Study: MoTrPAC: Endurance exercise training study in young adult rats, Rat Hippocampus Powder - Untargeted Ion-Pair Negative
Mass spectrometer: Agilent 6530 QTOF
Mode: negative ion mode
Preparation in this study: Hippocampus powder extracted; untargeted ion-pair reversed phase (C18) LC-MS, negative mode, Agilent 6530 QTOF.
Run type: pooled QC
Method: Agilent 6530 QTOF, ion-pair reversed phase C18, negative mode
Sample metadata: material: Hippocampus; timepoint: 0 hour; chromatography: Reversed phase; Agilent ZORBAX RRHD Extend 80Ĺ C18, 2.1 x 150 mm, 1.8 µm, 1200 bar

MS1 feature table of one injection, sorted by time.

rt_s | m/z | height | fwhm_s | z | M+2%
773 | 693.028 | 8.3e2 | 12 | - | -
773 | 507.377 | 6.4e2 | 8 | - | -
774 | 641.031 | 1.3e3 | 15 | - | -
774 | 431.290 | 7.6e2 | 15 | - | -
775 | 755.031 | 8.3e2 | 11 | - | -
775 | 835.052 | 7.9e2 | 6 | - | -
775 | 869.059 | 6.2e2 | 6 | - | -
776 | 783.042 | 1.1e3 | 14 | - | -
776 | 706.037 | 1.0e3 | 11 | - | -
776 | 597.022 | 9.7e2 | 11 | - | -
777 | 725.044 | 1.5e3 | 9 | - | -
777 | 643.035 | 1.4e3 | 11 | - | -
777 | 689.035 | 1.0e3 | 12 | - | -
777 | 707.040 | 9.3e2 | 13 | - | -
777 | 623.016 | 7.3e2 | 11 | - | -
777 | 862.048 | 6.3e2 | 10 | - | -
777 | 527.028 | 6.0e2 | 8 | - | -
777 | 897.047 | 5.9e2 | 7 | - | -
778 | 399.323 | 9.7e2 | 18 | - | -
778 | 765.037 | 8.5e2 | 5 | - | -
778 | 775.044 | 7.4e2 | 22 | - | -
778 | 857.026 | 6.9e2 | 10 | - | -
779 | 711.031 | 1.1e3 | 21 | - | -
779 | 673.035 | 1.1e3 | 13 | - | -
779 | 659.034 | 1.0e3 | 16 | - | -
779 | 665.038 | 8.6e2 | 12 | - | -
779 | 883.041 | 8.2e2 | 9 | - | -
779 | 829.055 | 7.2e2 | 15 | - | -
779 | 1108.095 | 7.1e2 | 8 | - | -
779 | 779.038 | 6.9e2 | 13 | - | -
779 | 594.011 | 6.8e2 | 6 | - | -
779 | 678.017 | 6.4e2 | 6 | - | -
780 | 558.328 | 2.0e3 | 6 | - | -
780 | 621.030 | 9.7e2 | 11 | - | -
780 | 428.275 | 9.3e2 | 5 | - | -
780 | 869.041 | 8.2e2 | 4 | - | -
780 | 833.022 | 7.5e2 | 7 | - | -
780 | 511.018 | 7.3e2 | 19 | - | -
780 | 513.993 | 7.3e2 | 15 | - | -
781 | 555.354 | 1.1e3 | 6 | - | -
